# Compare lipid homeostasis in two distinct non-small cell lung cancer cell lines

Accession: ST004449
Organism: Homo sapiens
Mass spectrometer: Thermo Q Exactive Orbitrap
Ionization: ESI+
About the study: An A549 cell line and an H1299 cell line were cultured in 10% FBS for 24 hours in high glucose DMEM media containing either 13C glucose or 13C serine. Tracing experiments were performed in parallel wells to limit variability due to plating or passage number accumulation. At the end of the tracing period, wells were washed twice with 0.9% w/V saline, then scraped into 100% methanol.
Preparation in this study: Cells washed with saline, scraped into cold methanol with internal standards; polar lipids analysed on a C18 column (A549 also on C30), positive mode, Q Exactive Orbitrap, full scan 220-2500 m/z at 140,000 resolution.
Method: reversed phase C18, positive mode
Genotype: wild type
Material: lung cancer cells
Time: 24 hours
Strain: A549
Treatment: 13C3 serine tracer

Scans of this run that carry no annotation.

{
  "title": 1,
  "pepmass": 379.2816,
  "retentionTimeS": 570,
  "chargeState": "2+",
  "x": [58.074, 58.173, 81.207, 82.924, 98.483, 120.850, 172.643, 298.272, 353.930, 379.276],
  "i": [122, 134, 133, 147, 142, 141, 140, 163, 150, 1000]
}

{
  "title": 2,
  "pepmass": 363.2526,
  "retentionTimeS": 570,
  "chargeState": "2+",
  "x": [57.070, 149.023],
  "i": [864, 1000]
}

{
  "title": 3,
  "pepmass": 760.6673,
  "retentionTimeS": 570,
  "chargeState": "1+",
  "x": [59.060, 60.056, 61.998, 139.928, 184.073, 356.175],
  "i": [102, 1000, 47, 59, 138, 64]
}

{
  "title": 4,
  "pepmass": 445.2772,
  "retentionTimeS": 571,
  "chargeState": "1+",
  "x": [87.009, 104.992, 185.189, 292.034, 416.315],
  "i": [753, 803, 783, 848, 1000]
}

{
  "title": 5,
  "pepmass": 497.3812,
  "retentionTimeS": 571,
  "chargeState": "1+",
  "x": [91.992, 125.828, 327.099, 438.131, 439.735, 497.382],
  "i": [242, 213, 256, 211, 244, 1000]
}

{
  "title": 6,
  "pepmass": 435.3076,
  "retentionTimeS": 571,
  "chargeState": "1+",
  "x": [98.984, 136.928, 433.353, 435.303],
  "i": [517, 180, 157, 1000]
}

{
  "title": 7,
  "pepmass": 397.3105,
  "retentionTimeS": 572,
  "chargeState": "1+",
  "x": [112.986, 118.104, 145.966, 157.804, 397.312],
  "i": [175, 197, 243, 212, 1000]
}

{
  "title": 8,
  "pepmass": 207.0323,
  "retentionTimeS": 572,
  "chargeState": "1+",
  "x": [60.056, 64.978, 81.070, 105.069, 149.097, 190.800, 207.033],
  "i": [1000, 690, 513, 514, 744, 421, 758]
}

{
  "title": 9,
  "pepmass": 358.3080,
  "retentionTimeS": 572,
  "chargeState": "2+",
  "x": [65.458, 67.746, 73.594, 95.016, 105.275, 174.482, 272.622, 299.601, 340.467, 358.308],
  "i": [107, 111, 135, 1000, 137, 137, 152, 148, 137, 811]
}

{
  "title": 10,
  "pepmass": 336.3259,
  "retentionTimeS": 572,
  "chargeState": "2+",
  "x": [69.070, 81.070, 83.085, 95.085, 97.101, 109.101, 123.116, 135.116, 301.289, 319.299],
  "i": [696, 656, 666, 1000, 590, 831, 562, 369, 515, 918]
}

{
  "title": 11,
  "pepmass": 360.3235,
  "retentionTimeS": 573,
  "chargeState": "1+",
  "x": [71.086, 85.028, 91.054, 104.125, 127.039, 145.049, 159.109, 268.300, 355.244, 360.322],
  "i": [191, 152, 376, 109, 138, 187, 106, 332, 150, 1000]
}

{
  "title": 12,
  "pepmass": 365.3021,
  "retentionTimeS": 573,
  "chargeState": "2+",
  "x": [185.042, 203.052],
  "i": [455, 1000]
}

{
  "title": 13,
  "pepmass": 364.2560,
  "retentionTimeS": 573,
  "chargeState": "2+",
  "x": [57.070, 58.073, 75.057, 101.476, 117.300, 149.023, 150.027, 249.009, 328.508, 387.914],
  "i": [1000, 235, 45, 43, 44, 833, 455, 46, 55, 50]
}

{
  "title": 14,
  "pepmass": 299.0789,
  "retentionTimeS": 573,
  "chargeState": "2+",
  "x": [283.048, 285.027, 301.059],
  "i": [93, 202, 1000]
}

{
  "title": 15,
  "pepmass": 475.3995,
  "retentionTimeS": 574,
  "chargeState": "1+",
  "x": [53.896, 62.982, 72.918, 98.042, 137.057, 155.020, 171.014, 273.041, 384.973],
  "i": [209, 189, 202, 199, 254, 324, 1000, 240, 250]
}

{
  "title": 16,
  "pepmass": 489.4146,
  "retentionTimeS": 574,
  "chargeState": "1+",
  "x": [51.891, 62.832, 68.005, 93.062, 117.222, 169.714, 174.738, 344.322],
  "i": [735, 750, 874, 966, 868, 992, 946, 1000]
}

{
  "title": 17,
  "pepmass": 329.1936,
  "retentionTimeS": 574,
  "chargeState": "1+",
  "x": [98.984, 121.102, 123.041, 137.057, 164.921, 174.992, 183.063, 197.079, 255.119, 329.197],
  "i": [1000, 113, 122, 93, 131, 80, 114, 156, 192, 95]
}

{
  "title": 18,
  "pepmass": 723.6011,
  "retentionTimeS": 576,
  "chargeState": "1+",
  "x": [60.982, 184.073, 185.819, 231.972, 723.599],
  "i": [38, 100, 39, 46, 1000]
}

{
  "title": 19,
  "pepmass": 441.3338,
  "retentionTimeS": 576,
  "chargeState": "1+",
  "x": [68.071, 80.948, 171.014, 180.955, 187.008, 196.902, 261.032, 304.922, 424.301, 441.334],
  "i": [22, 20, 78, 29, 28, 24, 27, 26, 31, 1000]
}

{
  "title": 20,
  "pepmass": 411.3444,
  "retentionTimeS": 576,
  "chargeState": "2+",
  "x": [56.236, 57.070, 81.070, 95.085, 97.219, 137.351, 265.141, 329.241, 411.344, 416.558],
  "i": [20, 28, 25, 21, 21, 20, 25, 121, 1000, 25]
}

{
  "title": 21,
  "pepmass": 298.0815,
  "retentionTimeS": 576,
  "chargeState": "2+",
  "x": [282.051, 284.030, 300.062],
  "i": [126, 219, 1000]
}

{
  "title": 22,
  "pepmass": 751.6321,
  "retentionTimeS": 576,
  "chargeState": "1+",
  "x": [94.917, 348.852, 414.060, 442.281, 480.555, 701.856, 751.632],
  "i": [93, 109, 119, 110, 123, 127, 1000]
}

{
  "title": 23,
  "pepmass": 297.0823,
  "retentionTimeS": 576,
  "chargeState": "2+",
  "x": [281.050, 283.030, 299.061],
  "i": [100, 190, 1000]
}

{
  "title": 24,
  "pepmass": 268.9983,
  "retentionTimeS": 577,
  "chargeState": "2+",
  "x": [62.982, 104.992, 186.995],
  "i": [44, 1000, 71]
}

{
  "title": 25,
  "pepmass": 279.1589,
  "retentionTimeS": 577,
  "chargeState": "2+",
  "x": [57.070, 71.085, 149.023],
  "i": [49, 49, 1000]
}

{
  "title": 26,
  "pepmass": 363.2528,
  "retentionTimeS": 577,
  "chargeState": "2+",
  "x": [57.070, 149.023],
  "i": [921, 1000]
}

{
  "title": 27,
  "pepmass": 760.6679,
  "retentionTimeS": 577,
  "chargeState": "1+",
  "x": [59.060, 60.056, 88.937, 88.996, 121.102, 184.073, 284.806, 318.250, 511.759, 632.999],
  "i": [126, 1000, 88, 93, 93, 430, 110, 95, 111, 105]
}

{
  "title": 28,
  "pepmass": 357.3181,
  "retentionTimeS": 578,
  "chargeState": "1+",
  "x": [61.011, 75.026, 77.005, 79.021, 93.036, 95.016, 105.036, 209.077],
  "i": [58, 44, 161, 89, 50, 1000, 72, 47]
}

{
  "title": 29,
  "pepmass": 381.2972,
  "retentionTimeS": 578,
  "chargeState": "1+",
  "x": [53.914, 80.948, 81.070, 167.974, 331.254, 355.376],
  "i": [629, 935, 790, 900, 1000, 865]
}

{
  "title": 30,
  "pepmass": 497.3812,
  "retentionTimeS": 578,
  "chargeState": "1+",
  "x": [57.070, 85.069, 86.915, 121.073, 302.308, 497.382],
  "i": [150, 180, 190, 191, 199, 1000]
}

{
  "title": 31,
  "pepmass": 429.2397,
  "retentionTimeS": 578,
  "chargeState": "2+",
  "x": [53.694, 61.320, 86.881, 98.984, 153.193, 182.951, 217.728, 264.960, 371.161, 395.770],
  "i": [156, 165, 155, 1000, 172, 178, 201, 170, 358, 172]
}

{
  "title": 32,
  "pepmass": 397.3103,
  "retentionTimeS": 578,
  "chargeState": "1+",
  "x": [65.051, 223.945, 315.745, 333.970, 397.311],
  "i": [138, 166, 166, 174, 1000]
}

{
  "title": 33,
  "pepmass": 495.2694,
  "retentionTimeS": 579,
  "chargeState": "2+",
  "x": [62.982, 104.992, 189.017, 301.141, 413.265],
  "i": [49, 108, 42, 197, 1000]
}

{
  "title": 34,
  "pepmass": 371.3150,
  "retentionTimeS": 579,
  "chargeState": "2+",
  "x": [55.054, 57.070, 71.085, 83.049, 91.057, 101.060, 111.044, 129.054, 147.065, 268.262],
  "i": [58, 233, 255, 55, 44, 562, 658, 1000, 390, 59]
}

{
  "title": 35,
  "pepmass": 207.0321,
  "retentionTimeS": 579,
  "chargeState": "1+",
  "x": [58.900, 60.056, 74.097, 81.069, 105.070, 112.034, 119.101, 149.096, 155.126, 207.031],
  "i": [434, 913, 484, 476, 510, 454, 475, 560, 457, 1000]
}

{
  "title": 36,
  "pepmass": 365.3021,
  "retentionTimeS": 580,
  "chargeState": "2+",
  "x": [185.042, 203.052],
  "i": [440, 1000]
}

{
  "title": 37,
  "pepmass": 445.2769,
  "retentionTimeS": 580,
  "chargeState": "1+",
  "x": [91.992, 104.992, 140.079, 241.981, 262.816, 303.838, 356.184, 432.096],
  "i": [954, 869, 789, 816, 764, 822, 1000, 977]
}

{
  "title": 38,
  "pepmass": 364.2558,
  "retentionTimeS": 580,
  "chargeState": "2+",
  "x": [57.070, 58.073, 126.337, 149.023, 150.027, 165.269, 184.555, 203.052, 330.760, 334.809],
  "i": [1000, 273, 63, 954, 552, 60, 61, 124, 62, 78]
}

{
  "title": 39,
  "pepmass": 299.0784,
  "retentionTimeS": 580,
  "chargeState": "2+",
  "x": [283.048, 285.027, 301.059],
  "i": [91, 214, 1000]
}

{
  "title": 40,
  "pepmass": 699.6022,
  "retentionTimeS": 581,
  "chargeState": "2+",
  "x": [103.461, 105.070, 117.070, 122.096, 195.549, 222.332, 382.309, 384.327, 399.337, 401.351],
  "i": [137, 701, 144, 213, 147, 139, 456, 1000, 331, 341]
}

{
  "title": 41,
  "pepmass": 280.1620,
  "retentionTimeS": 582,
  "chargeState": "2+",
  "x": [57.070, 71.085, 149.023, 150.027],
  "i": [71, 59, 970, 1000]
}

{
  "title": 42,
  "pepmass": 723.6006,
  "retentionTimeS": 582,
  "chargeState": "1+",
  "x": [60.024, 91.992, 290.038, 297.158, 431.017, 663.706, 723.601],
  "i": [36, 71, 47, 53, 47, 51, 1000]
}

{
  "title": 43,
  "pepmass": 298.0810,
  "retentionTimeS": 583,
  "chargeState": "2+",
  "x": [282.051, 284.030, 300.062],
  "i": [110, 182, 1000]
}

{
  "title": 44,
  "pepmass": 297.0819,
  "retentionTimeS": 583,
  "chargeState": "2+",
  "x": [281.050, 283.030, 299.061],
  "i": [107, 184, 1000]
}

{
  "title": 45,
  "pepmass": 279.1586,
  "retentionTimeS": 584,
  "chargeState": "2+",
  "x": [57.070, 71.085, 149.023],
  "i": [43, 54, 1000]
}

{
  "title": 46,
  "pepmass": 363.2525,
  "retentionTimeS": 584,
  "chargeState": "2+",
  "x": [57.070, 149.023],
  "i": [936, 1000]
}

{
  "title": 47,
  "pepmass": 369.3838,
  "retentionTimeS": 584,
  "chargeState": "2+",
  "x": [91.992, 95.085, 109.101, 324.325, 369.384],
  "i": [43, 41, 43, 1000, 497]
}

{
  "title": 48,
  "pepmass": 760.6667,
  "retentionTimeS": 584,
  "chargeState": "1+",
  "x": [60.056, 115.126, 184.074, 200.017, 328.319, 339.657, 526.363, 703.149],
  "i": [1000, 87, 507, 78, 103, 96, 111, 96]
}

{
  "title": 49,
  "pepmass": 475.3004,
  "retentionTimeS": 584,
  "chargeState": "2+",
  "x": [62.982, 171.014, 191.347, 223.165, 280.166, 373.802, 393.297],
  "i": [70, 127, 44, 42, 49, 47, 1000]
}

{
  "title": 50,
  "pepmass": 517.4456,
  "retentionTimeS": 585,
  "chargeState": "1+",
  "x": [72.952, 127.965, 456.442, 483.684],
  "i": [763, 861, 1000, 947]
}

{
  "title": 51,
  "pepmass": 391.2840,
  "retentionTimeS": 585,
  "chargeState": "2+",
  "x": [57.070, 71.085, 149.023, 167.034],
  "i": [85, 113, 1000, 73]
}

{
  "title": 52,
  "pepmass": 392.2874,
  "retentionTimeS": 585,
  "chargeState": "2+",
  "x": [57.070, 71.085, 72.089, 149.023, 150.026, 167.033],
  "i": [132, 144, 43, 1000, 553, 61]
}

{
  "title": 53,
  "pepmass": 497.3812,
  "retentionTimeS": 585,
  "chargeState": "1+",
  "x": [173.937, 403.766, 412.960, 497.379],
  "i": [355, 282, 306, 1000]
}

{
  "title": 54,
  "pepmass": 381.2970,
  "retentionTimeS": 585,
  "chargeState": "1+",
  "x": [130.893, 136.049, 142.114, 353.225, 381.292],
  "i": [72, 80, 80, 75, 1000]
}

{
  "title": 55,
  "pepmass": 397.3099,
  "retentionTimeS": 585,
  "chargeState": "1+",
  "x": [91.991, 105.980, 135.117, 147.142, 204.913, 316.180, 337.889, 379.317, 397.312],
  "i": [173, 164, 159, 172, 167, 202, 176, 221, 1000]
}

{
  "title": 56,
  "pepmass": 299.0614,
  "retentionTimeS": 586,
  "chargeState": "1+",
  "x": [62.982, 73.047, 91.057, 164.920, 207.868, 267.017, 268.997, 283.048, 285.027, 299.062],
  "i": [67, 130, 75, 61, 56, 98, 162, 564, 1000, 282]
}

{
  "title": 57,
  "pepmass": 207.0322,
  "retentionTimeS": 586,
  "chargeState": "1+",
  "x": [60.056, 91.992, 102.983, 104.110, 109.101, 167.037, 207.032],
  "i": [843, 480, 404, 411, 470, 428, 1000]
}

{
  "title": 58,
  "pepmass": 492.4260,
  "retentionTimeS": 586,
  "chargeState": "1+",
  "x": [65.943, 153.003, 155.019, 164.948, 171.014, 208.844, 223.118, 239.112, 391.302, 475.399],
  "i": [52, 223, 173, 52, 1000, 54, 123, 271, 277, 446]
}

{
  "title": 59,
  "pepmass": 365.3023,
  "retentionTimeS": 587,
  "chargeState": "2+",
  "x": [185.042, 203.052],
  "i": [446, 1000]
}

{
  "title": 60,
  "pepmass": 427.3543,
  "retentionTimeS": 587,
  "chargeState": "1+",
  "x": [91.998, 104.992, 251.063, 368.302, 427.355],
  "i": [73, 123, 81, 87, 1000]
}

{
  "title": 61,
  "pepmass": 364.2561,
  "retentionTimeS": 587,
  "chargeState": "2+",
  "x": [57.070, 58.073, 90.362, 116.932, 130.251, 149.023, 150.027, 203.053, 256.782, 299.563],
  "i": [1000, 271, 64, 67, 62, 904, 462, 114, 72, 69]
}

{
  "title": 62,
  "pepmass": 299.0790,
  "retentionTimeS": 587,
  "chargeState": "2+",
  "x": [283.048, 285.028, 301.059],
  "i": [72, 165, 1000]
}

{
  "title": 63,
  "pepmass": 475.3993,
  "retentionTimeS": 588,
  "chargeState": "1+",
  "x": [53.899, 171.014, 200.077, 214.797, 393.297],
  "i": [150, 832, 193, 188, 1000]
}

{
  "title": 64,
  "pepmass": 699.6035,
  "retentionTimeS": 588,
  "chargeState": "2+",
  "x": [89.162, 91.990, 105.070, 122.097, 154.989, 213.430, 259.499, 263.246, 367.828, 384.325],
  "i": [207, 396, 817, 240, 229, 242, 218, 211, 231, 1000]
}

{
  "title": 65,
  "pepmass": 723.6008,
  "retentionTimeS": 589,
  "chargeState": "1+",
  "x": [53.006, 102.879, 107.049, 124.081, 135.932, 184.073, 272.854, 355.930, 397.102, 723.600],
  "i": [44, 57, 46, 58, 64, 88, 60, 82, 60, 1000]
}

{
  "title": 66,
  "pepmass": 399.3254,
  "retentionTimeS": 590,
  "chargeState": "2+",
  "x": [57.070, 69.070, 71.085, 83.085, 95.086, 109.101, 121.064, 173.096, 381.315, 399.323],
  "i": [446, 381, 451, 480, 367, 322, 298, 379, 331, 1000]
}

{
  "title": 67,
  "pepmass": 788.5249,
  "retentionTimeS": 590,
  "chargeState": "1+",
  "x": [160.982, 184.073, 221.002, 339.764, 344.840, 491.376, 788.521],
  "i": [355, 564, 256, 218, 245, 256, 1000]
}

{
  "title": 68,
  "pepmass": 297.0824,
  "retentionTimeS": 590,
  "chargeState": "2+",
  "x": [281.050, 283.030, 299.061],
  "i": [108, 200, 1000]
}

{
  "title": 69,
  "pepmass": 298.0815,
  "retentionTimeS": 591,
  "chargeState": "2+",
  "x": [282.050, 284.030, 300.062],
  "i": [99, 198, 1000]
}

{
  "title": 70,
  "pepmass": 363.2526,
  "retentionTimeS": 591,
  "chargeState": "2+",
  "x": [57.070, 149.023],
  "i": [940, 1000]
}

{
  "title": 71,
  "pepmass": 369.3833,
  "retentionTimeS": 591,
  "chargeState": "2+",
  "x": [324.325, 369.385],
  "i": [1000, 498]
}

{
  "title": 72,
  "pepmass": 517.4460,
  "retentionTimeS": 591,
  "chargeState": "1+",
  "x": [53.918, 91.998, 205.244, 351.287],
  "i": [414, 1000, 556, 557]
}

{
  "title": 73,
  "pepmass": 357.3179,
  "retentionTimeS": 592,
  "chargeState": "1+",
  "x": [61.010, 75.026, 77.005, 79.021, 93.037, 95.016, 105.037, 117.072, 131.089, 209.077],
  "i": [42, 43, 179, 60, 49, 1000, 85, 54, 80, 54]
}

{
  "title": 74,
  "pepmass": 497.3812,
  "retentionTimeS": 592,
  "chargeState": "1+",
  "x": [89.059, 124.932, 174.841, 281.096, 346.898, 477.010, 497.381],
  "i": [162, 177, 203, 205, 200, 209, 1000]
}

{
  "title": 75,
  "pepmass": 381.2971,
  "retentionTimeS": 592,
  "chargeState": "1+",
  "x": [81.019, 141.952, 173.998, 212.847, 214.988, 216.223, 348.013, 374.653],
  "i": [742, 743, 893, 1000, 883, 936, 815, 970]
}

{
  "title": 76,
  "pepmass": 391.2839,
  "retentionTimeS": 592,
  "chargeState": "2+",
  "x": [57.070, 71.085, 149.023, 167.034],
  "i": [97, 116, 1000, 69]
}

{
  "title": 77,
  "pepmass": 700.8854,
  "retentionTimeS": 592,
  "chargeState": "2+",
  "x": [79.827, 82.928, 105.070, 149.112, 165.240, 238.905, 264.267, 271.873, 314.084, 384.325],
  "i": [91, 101, 141, 96, 92, 118, 523, 92, 1000, 152]
}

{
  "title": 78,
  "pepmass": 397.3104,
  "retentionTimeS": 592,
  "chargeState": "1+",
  "x": [57.070, 93.945, 95.086, 164.920, 355.182, 379.312, 392.792, 397.310],
  "i": [336, 252, 334, 259, 283, 448, 237, 1000]
}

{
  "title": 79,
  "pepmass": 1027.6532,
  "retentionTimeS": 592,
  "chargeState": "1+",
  "x": [85.117, 162.076, 278.978, 510.486, 528.495, 932.824],
  "i": [107, 263, 129, 1000, 309, 151]
}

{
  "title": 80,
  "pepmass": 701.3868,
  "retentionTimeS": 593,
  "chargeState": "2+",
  "x": [105.070, 117.070, 131.085, 145.101, 264.268, 314.084, 355.298, 384.325, 401.352, 665.592],
  "i": [269, 145, 187, 68, 71, 196, 142, 1000, 452, 62]
}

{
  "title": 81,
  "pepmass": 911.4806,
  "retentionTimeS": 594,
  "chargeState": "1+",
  "x": [124.937, 142.948, 176.991, 198.974, 332.255, 365.692, 390.777, 509.202, 527.212, 911.474],
  "i": [798, 176, 132, 210, 105, 118, 114, 1000, 431, 731]
}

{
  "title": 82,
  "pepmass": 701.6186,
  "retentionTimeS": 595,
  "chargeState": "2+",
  "x": [105.070, 117.070, 131.085, 145.101, 314.084, 355.297, 367.299, 384.325, 401.352, 665.595],
  "i": [235, 127, 211, 65, 166, 166, 41, 1000, 392, 78]
}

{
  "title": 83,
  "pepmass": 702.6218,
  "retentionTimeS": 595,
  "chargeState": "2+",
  "x": [105.070, 117.070, 131.085, 314.084, 355.298, 384.325, 385.328, 401.353, 402.355, 666.598],
  "i": [376, 156, 239, 129, 121, 749, 1000, 269, 405, 129]
}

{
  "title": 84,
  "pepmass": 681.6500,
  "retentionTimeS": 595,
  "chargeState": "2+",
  "x": [100.112, 264.268, 265.272, 266.274, 314.082, 364.355, 365.104, 381.383, 568.185, 645.628],
  "i": [440, 661, 216, 190, 129, 233, 107, 1000, 180, 591]
}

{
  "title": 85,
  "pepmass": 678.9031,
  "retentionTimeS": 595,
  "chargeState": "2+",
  "x": [126.055, 138.055, 144.065, 186.076, 204.086, 264.268, 265.271, 274.091, 282.277, 520.507],
  "i": [287, 162, 167, 230, 250, 1000, 111, 153, 94, 114]
}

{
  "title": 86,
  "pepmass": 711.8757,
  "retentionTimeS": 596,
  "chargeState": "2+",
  "x": [132.987, 226.069, 336.066, 711.875, 780.156, 884.605, 1087.685, 1088.672, 1088.988, 1400.729],
  "i": [151, 90, 941, 137, 69, 343, 1000, 303, 76, 101]
}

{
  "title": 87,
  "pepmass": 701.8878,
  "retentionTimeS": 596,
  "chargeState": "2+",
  "x": [105.070, 117.070, 131.085, 145.101, 201.164, 314.084, 355.299, 384.325, 401.352, 665.596],
  "i": [211, 144, 163, 64, 44, 113, 158, 1000, 439, 85]
}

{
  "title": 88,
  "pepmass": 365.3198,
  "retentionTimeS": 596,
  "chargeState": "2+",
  "x": [185.042, 203.052, 365.321],
  "i": [430, 1000, 78]
}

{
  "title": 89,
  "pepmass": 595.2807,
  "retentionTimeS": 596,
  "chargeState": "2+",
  "x": [52.984, 54.605, 74.981, 174.286, 227.120, 252.921, 253.688, 337.083, 346.094, 469.845],
  "i": [649, 617, 747, 834, 838, 1000, 878, 773, 873, 903]
}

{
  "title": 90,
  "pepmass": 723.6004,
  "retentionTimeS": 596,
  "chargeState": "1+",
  "x": [52.961, 184.073, 277.144, 325.787, 505.290, 605.488, 723.600],
  "i": [61, 147, 63, 77, 84, 73, 1000]
}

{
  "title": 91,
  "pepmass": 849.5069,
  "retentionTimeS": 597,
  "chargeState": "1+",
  "x": [67.054, 79.054, 81.070, 91.998, 93.070, 133.102, 143.832, 385.275, 401.129, 519.969],
  "i": [624, 544, 539, 560, 617, 661, 596, 1000, 542, 518]
}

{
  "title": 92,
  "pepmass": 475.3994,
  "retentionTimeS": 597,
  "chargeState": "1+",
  "x": [50.543, 68.624, 83.151, 144.202, 171.014, 209.581, 321.765],
  "i": [123, 154, 139, 186, 1000, 160, 213]
}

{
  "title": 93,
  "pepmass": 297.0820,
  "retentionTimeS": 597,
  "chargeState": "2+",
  "x": [281.050, 283.030, 299.061],
  "i": [108, 192, 1000]
}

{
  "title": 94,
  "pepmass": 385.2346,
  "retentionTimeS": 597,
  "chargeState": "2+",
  "x": [67.054, 79.054, 81.070, 91.054, 93.070, 95.085, 105.070, 119.085, 131.085, 385.233],
  "i": [991, 1000, 674, 895, 911, 467, 572, 477, 451, 634]
}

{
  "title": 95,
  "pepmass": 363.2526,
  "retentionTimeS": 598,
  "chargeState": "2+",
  "x": [57.070, 149.023],
  "i": [925, 1000]
}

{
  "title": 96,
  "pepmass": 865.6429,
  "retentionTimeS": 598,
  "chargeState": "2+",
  "x": [88.797, 110.072, 111.838, 224.237, 225.308, 236.237, 254.247, 266.275, 481.233, 523.529],
  "i": [57, 61, 59, 90, 58, 1000, 102, 131, 78, 121]
}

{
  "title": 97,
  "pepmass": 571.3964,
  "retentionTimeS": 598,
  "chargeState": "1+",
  "x": [73.924, 266.750, 284.909, 362.213, 532.615, 571.396],
  "i": [69, 85, 105, 78, 92, 1000]
}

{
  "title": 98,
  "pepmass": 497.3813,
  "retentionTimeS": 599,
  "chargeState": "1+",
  "x": [64.949, 231.897, 278.123, 497.379],
  "i": [278, 217, 203, 1000]
}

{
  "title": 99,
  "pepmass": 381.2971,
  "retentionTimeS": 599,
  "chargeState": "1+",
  "x": [51.691, 65.999, 77.349, 121.267, 194.677],
  "i": [844, 787, 1000, 935, 963]
}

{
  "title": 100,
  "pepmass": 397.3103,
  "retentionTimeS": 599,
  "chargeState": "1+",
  "x": [81.988, 99.946, 109.101, 120.879, 135.990, 222.269, 237.775, 397.310],
  "i": [158, 188, 228, 251, 192, 276, 224, 1000]
}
